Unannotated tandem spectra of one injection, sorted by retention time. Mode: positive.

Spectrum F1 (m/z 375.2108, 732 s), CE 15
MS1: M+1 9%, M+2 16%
348.3593 44
292.1973 47
242.7315 35
209.2093 100
207.0373 44
187.0293 51
174.9358 58
112.8953 44

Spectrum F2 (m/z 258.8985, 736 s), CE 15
245.1017 43
229.1434 48
225.0512 46
217.1213 100
199.0956 32
184.0828 43
177.1105 59
169.0953 65
167.0693 50
146.0860 70
144.0816 57
123.1141 70
120.0793 43
118.0648 43

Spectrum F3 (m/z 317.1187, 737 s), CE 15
317.1214 100
250.0968 11
247.0833 12
245.0995 14
237.0094 16
222.1265 28
215.1178 21
203.0969 21

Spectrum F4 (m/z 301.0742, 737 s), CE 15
286.1673 82
285.2074 74
272.1407 38
237.0118 74
226.1301 72
218.1866 46
217.1387 46
215.1138 64
212.2345 51
211.1073 87
205.1546 100
202.1594 97
187.1257 51
147.0666 54
144.0817 56
120.0818 46

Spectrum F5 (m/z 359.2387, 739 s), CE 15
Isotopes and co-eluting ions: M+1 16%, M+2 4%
359.2408 100
351.9502 6
346.6541 7
345.9626 6
332.0330 6
331.8558 6
327.8366 6
313.6978 5
313.1978 8
291.1534 10
290.0904 5
282.7303 6
281.3080 6
278.0349 6
271.3017 5
271.0134 5
264.9332 9
257.1463 4
248.0087 14
239.7677 5
235.1172 8
214.8810 9
214.0644 5
203.0092 6
199.0588 6
196.9141 5
193.9853 6
188.8617 4
186.8807 4
180.0017 7
177.8000 8
175.2073 6
140.9888 6
137.9675 7
134.8456 5
104.0779 6

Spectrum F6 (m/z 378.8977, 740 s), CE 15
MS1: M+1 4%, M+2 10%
316.2096 45
269.1354 100
260.1454 48
254.2382 45
241.0815 64
209.0906 58
202.0984 64
195.9713 64
154.1209 52
151.1203 91
135.0026 52
116.9738 48

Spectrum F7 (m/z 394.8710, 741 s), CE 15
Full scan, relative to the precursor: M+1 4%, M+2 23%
357.1435 84
329.1203 59
298.3374 39
266.7726 29
263.1830 33
262.7636 31
246.1222 55
231.8741 100
180.0422 29

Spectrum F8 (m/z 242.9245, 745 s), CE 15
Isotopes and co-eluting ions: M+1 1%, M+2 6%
217.1706 27
217.0705 27
214.1304 57
211.0882 27
202.0885 34
201.1394 25
198.1040 84
188.1042 27
187.1086 29
186.1009 29
186.0891 100
169.8304 50
162.1054 91
154.9380 48
124.0877 43
108.0528 34
107.0621 39

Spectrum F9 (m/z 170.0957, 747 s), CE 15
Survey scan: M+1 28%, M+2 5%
170.0985 54
168.0807 62
160.0880 45
160.0743 34
157.0864 84
157.0736 29
156.0785 27
155.0763 27
155.0600 32
154.1604 39
153.0680 38
152.0647 43
150.1037 48
145.0921 25
145.0619 41
144.0825 100
143.8988 52
142.9710 36
142.1547 40
139.1120 50
133.0665 48
131.9756 29
130.0620 48
120.1404 54
118.0772 29
117.9361 38
117.0571 50
116.0689 41
115.0998 38
107.9129 54
106.0677 46

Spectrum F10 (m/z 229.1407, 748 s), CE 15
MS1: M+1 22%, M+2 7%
189.0733 43
188.0927 98
175.0896 29
174.1239 63
172.0827 45
170.0923 29
167.8691 100
158.0974 69
149.8790 47
149.0995 59
148.0862 56
147.0892 27
140.0502 65
135.0919 63
133.0892 47
133.0784 51
132.0810 57
122.1063 37
121.1214 37
118.9679 29
109.0754 45
107.0402 31

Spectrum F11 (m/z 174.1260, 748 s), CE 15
162.1194 42
161.1064 43
161.0978 28
161.0800 20
159.1036 33
158.1009 43
146.0591 55
144.0805 100
137.0960 28
134.0863 27
134.0686 17
132.0115 17
119.0588 18
119.0362 16

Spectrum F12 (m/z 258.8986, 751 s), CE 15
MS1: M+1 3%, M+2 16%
255.2956 53
254.0923 58
241.9044 34
234.2214 42
231.9699 44
216.9727 47
216.1331 66
214.9254 34
207.9792 37
203.1103 41
199.1375 34
196.9890 41
191.1647 51
188.1189 51
186.7993 37
164.0813 49
163.0276 56
161.1560 83
150.0762 42
145.8981 63
144.0791 39
138.1067 100
136.1073 58
136.0894 36
134.0061 75
133.1116 39
133.0388 42
129.1052 49
121.0614 34
120.9311 38
119.9111 32
112.1483 34
111.1185 46
104.9349 85
103.9464 36
102.1363 39

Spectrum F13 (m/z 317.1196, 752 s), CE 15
317.1163 97
306.8669 15
275.1556 18
268.1808 100
249.0180 21
243.1740 12
239.0288 20
236.1062 15
231.1500 22
230.0830 20
200.0895 17
192.9931 13
184.8881 12
171.1112 33
157.0750 23
149.1332 13
121.0869 28

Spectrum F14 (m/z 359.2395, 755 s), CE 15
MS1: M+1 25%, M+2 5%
359.2435 26
359.2356 100
356.7799 11
352.3355 12
344.1367 31
341.9077 12
340.1198 13
340.0367 13
331.0478 11
329.1816 11
311.0735 11
310.7818 14
306.7572 11
300.2787 10
286.6832 12
283.2227 13
281.7718 19
271.3064 10
270.2179 17
268.9776 10
257.9263 19
256.2217 10
246.2285 11
240.0972 23
224.0279 16
221.0522 10
191.1858 11
190.2132 10
189.8344 11
189.0122 10
184.0286 14
140.0390 11
139.1412 11
113.0057 17
108.0690 16
101.9989 10

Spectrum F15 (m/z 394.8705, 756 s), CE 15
385.0342 26
382.3164 25
374.8172 100
372.8370 36
371.7220 26
368.8789 57
358.9130 26
357.9580 28
357.1407 28
357.0647 38
354.7049 25
353.2062 25
352.1836 43
329.7210 39
329.7101 36
328.0567 31
308.7742 72
302.3620 46
278.8244 23
273.9829 57
269.1366 30
262.1793 25
236.1752 33
227.1981 51
224.0244 33
219.9397 23
201.9898 48
197.8672 72
157.0886 39
147.8691 52
132.1565 31
111.0451 64
109.0666 54
109.0300 46

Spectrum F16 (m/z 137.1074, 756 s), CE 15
137.1091 100
123.0552 69
121.1414 25
121.0764 63
120.0780 76

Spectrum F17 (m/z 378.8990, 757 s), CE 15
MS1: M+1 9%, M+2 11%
336.2405 43
319.1595 46
303.8130 52
286.1873 63
271.2045 100
259.1146 33
258.9542 43
188.9111 37
135.0055 39
124.0852 65
106.9518 37

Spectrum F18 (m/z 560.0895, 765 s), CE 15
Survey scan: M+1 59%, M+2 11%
560.0918 75
524.9236 50
491.1632 43
463.3906 53
449.1308 100
406.0917 38
365.8064 40
324.9383 43
231.0638 63
205.0786 48
205.0256 60
193.1612 60
160.9018 100
122.9262 65

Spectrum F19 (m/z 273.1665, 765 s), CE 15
273.1664 100
260.1139 7
258.1837 22
258.0721 13
235.1068 7
228.1569 10
217.1066 11
215.0959 10
190.0633 20
186.0920 13
184.0400 11
180.0714 8
148.0662 8
145.0778 17
142.0637 8
136.0857 8

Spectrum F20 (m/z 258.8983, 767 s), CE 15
256.7713 56
256.2253 28
251.9509 34
250.1519 28
250.1156 31
238.0465 32
232.7852 42
222.9719 48
218.1573 38
213.9398 30
206.0622 28
203.9606 31
200.1031 34
199.9725 28
196.8570 28
192.9514 66
188.8044 41
186.8095 42
179.1547 32
170.0967 48
168.1286 32
164.1064 42
161.1061 42
160.0996 39
160.0780 100
155.1279 41
149.9347 32
148.1426 32
148.0179 30
140.9567 34
135.1071 31
134.0746 55
125.0158 51
123.0486 35
109.1005 48
106.9699 45

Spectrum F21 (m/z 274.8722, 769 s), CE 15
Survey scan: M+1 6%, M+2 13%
260.1972 26
242.0998 22
236.9721 28
233.1297 19
217.0452 31
205.0982 26
202.1013 42
201.0494 76
201.0427 100
196.1115 28
178.1357 32
173.0562 36
173.0499 71
171.0353 20
164.0079 20
161.1050 34
152.0646 79
136.0761 23
127.0855 26
125.1063 17
118.0666 41

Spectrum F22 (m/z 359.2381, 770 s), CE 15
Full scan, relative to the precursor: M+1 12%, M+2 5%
359.2356 100
350.3564 11
347.9990 18
346.9519 13
346.3086 10
342.6609 9
334.2538 9
334.0369 10
333.3313 10
332.6841 10
306.0731 14
300.1791 12
291.2768 11
272.0292 26
264.9462 11
259.0208 20
249.9181 26
243.8202 9
240.9993 8
229.0755 10
222.2470 11
221.9791 9
220.0985 10
217.8138 10
213.1378 13
196.9448 16
174.0834 13
158.0434 12
151.0382 11
147.9958 12
144.9486 9
141.0236 8
132.1754 8
120.9398 15
100.0600 17
100.0469 20

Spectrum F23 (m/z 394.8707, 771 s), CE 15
388.4710 100
377.7017 88
373.2278 33
362.1930 63
344.2728 98
335.0484 35
277.1196 55
266.8772 75
259.7373 29
256.2463 31
243.0167 31
205.0878 43
200.1151 47
189.0504 53
174.1008 45
125.8394 59

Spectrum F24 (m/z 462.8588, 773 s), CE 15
383.1956 29
363.2070 38
355.0811 26
345.2210 51
270.0384 46
242.9267 28
122.9241 100

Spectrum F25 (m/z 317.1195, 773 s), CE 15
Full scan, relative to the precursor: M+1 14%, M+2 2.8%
317.1179 100
312.0822 18
281.0487 24
277.1890 59
277.1516 40
261.1262 84
260.1527 20
259.1141 17
252.1437 18
236.1183 27
222.0887 59
214.1761 30
199.1342 24
190.0423 29
182.0802 28
173.1339 41
167.0903 31
160.1105 40
148.1014 24

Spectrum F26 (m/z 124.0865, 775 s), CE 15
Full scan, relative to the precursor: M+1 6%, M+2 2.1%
124.0852 100
118.9348 11
118.1353 23
111.9670 11
107.0607 20
104.0915 18
103.9121 13
100.0447 21

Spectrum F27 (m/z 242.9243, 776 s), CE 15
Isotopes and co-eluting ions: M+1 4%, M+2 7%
241.1962 52
226.1581 52
226.0868 31
216.0758 50
214.1325 48
202.0997 27
199.1018 50
198.1993 41
196.1005 31
184.1085 52
184.1000 74
177.9991 52
174.1029 70
173.0972 27
162.1065 31
158.0971 100
158.0914 35
144.0816 56
135.0918 48
134.0782 39
133.0370 56
132.0804 33
117.0575 37
106.0159 46

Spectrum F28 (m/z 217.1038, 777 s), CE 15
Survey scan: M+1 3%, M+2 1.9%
217.1006 71
204.0847 63
198.0652 67
191.9934 35
185.0397 87
179.1414 27
178.0939 75
176.0886 33
176.0785 54
172.0947 29
172.0877 54
162.1041 48
161.1077 87
160.0856 31
157.0776 40
150.0662 50
146.0981 42
136.1475 50
136.0900 38
120.0697 87
117.0676 46
115.0534 63
108.0584 100
105.0717 27

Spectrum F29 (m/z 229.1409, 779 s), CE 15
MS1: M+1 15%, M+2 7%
229.1436 100
229.1381 38
219.2564 27
203.1027 35
201.0411 19
194.0597 18
189.1093 43
188.1182 19
176.1286 19
176.1049 26
175.1399 19
174.0719 19
161.0961 34
159.0891 27
153.0444 25
150.1141 20
146.0715 42
144.0540 40
131.0606 23
130.0685 29
130.0647 34
124.0864 18
120.0792 28
119.0655 29
118.0611 41
118.0574 25
116.0494 33
109.0597 20

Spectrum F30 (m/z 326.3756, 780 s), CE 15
326.3790 100
300.0610 23
295.0396 21
281.2945 20
269.0994 24
256.1190 11
217.0889 14
189.1353 26
187.2256 20
145.0789 42
144.0812 17
132.0724 11
126.9146 12
117.0451 20
100.0732 15

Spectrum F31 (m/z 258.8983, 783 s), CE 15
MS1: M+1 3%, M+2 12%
250.9423 55
246.2079 37
240.8940 44
239.7544 62
231.8092 49
230.9913 42
230.9530 38
229.0167 56
228.7922 32
228.1502 34
215.1175 37
212.1181 46
205.1075 38
203.9787 100
203.1243 44
198.1342 44
194.0827 31
191.8173 45
190.1234 42
179.0931 39
176.8249 42
176.1121 32
176.0672 38
162.9757 80
146.0986 65
144.1477 54
140.8185 34
135.0917 38
135.0233 39
132.0532 43
122.0969 48
114.9939 46
112.9682 32
105.0732 46
102.0813 40
100.8704 42

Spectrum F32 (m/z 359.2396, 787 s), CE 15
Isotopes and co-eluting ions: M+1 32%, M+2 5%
359.2382 100
354.8726 9
351.6857 8
348.1838 8
340.3815 10
339.2295 7
338.7748 7
337.1959 11
322.8268 7
321.3027 7
303.7574 13
301.1636 6
284.2990 7
272.2059 10
271.9014 11
269.7594 9
261.2187 6
260.8214 7
259.1220 10
258.1613 7
249.9012 6
249.1679 6
237.1638 7
237.0939 8
219.1712 9
217.1682 7
213.0995 9
209.8788 7
207.0256 11
192.1267 14
168.8153 7
135.0404 10
128.9086 15
122.9785 8
111.1004 8
103.8990 7

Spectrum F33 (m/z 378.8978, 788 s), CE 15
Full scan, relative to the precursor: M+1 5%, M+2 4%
349.1836 98
336.1251 75
280.0963 100
278.1089 73
259.2355 65
201.0493 55
200.9347 73
194.0338 95
177.0138 70
175.1242 48
174.0055 47
124.0875 58

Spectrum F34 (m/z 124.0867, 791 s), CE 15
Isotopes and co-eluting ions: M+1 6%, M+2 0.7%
124.0875 100
123.0648 29

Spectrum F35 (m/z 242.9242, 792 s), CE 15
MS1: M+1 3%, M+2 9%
219.0535 6
218.0862 15
217.1190 9
201.1369 29
199.0847 11
196.1097 12
196.0820 9
188.0917 9
187.1093 6
184.1127 7
175.0419 9
174.1073 9
174.1013 11
160.1050 9
160.0905 7
158.8464 6
157.0418 10
156.0554 11
148.0876 24
146.0802 11
144.0788 10
133.0530 6
131.0843 9
130.0666 10
124.0872 100
123.0778 9
109.0791 9

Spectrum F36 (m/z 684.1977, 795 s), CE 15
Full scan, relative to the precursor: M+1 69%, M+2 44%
684.1990 42
544.9837 14
505.5751 8
431.0827 19
430.0860 52
429.0874 80
429.0805 43
411.4738 9
401.9877 11
400.9905 8
400.9812 32
396.6973 11
357.0654 12
356.0672 24
355.0695 97
343.0163 46
342.0177 93
341.0187 100
341.0104 58
333.2299 9
324.9846 23
281.0498 47
267.9962 9
266.9980 58
225.0440 10
223.1629 9
223.0824 19
222.0833 10
221.0834 64
208.0332 25
207.0316 58
149.0476 9
149.0420 9
147.0653 41
122.9235 10
106.9509 16

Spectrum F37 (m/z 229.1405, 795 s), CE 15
229.1395 63
217.0835 17
216.1122 20
214.1184 18
213.1111 36
212.9133 16
204.1103 15
204.0992 13
203.2398 11
201.1278 17
197.0901 16
189.1150 14
189.0255 12
188.8538 17
188.1253 14
177.1041 15
174.1270 22
172.0848 15
167.0685 18
162.0746 12
158.0937 12
157.0642 27
156.8804 20
148.1073 10
148.0866 100
145.0796 13
144.0675 18
134.0785 10
132.0561 10
131.0630 25
124.0843 30
119.0611 22
117.0696 22
108.0792 10
107.0580 38
101.0401 40

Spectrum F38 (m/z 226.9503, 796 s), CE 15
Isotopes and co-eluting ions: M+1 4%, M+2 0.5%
215.1057 19
214.1216 18
213.1122 16
211.1102 34
206.2450 28
206.2145 14
202.0406 12
199.0986 12
189.1125 68
188.0935 27
187.1114 14
184.0982 12
173.0824 15
170.0666 20
167.0732 14
160.0996 26
159.0917 14
159.0779 12
159.0572 12
158.0790 25
148.0879 100
146.0822 27
146.0769 17
144.0841 27
141.9475 16
134.0978 30
131.0604 19
124.0892 20
119.0587 21
107.0569 39
105.0440 13

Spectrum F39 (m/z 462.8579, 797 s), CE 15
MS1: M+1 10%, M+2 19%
386.2956 18
362.9943 21
353.1668 15
320.1479 22
279.0578 14
276.0305 22
266.0679 26
263.8336 18
258.8976 17
242.9231 42
229.2821 29
215.1120 15
176.9345 16
174.9404 23
174.9358 41
134.0978 17
122.9239 100
106.9483 12

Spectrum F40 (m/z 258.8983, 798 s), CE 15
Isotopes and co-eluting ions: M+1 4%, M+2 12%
257.1661 77
256.8130 60
256.0956 62
253.8004 81
250.9005 85
248.2623 58
244.2013 65
244.1666 94
235.0613 62
228.0874 77
227.9652 73
221.8455 71
219.7709 98
216.2235 65
213.1187 69
196.0864 100
187.2295 62
186.0946 58
179.8592 73
175.9569 69
167.9463 67
163.9282 67
162.7959 71
158.0956 71
148.0873 67
146.9081 60
145.1249 58
143.0123 65
142.8747 58
132.0808 62
126.0661 94
121.9761 62
113.8824 71
107.9543 73
103.9934 58
102.0658 58

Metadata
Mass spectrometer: Waters SYNAPT G2-S
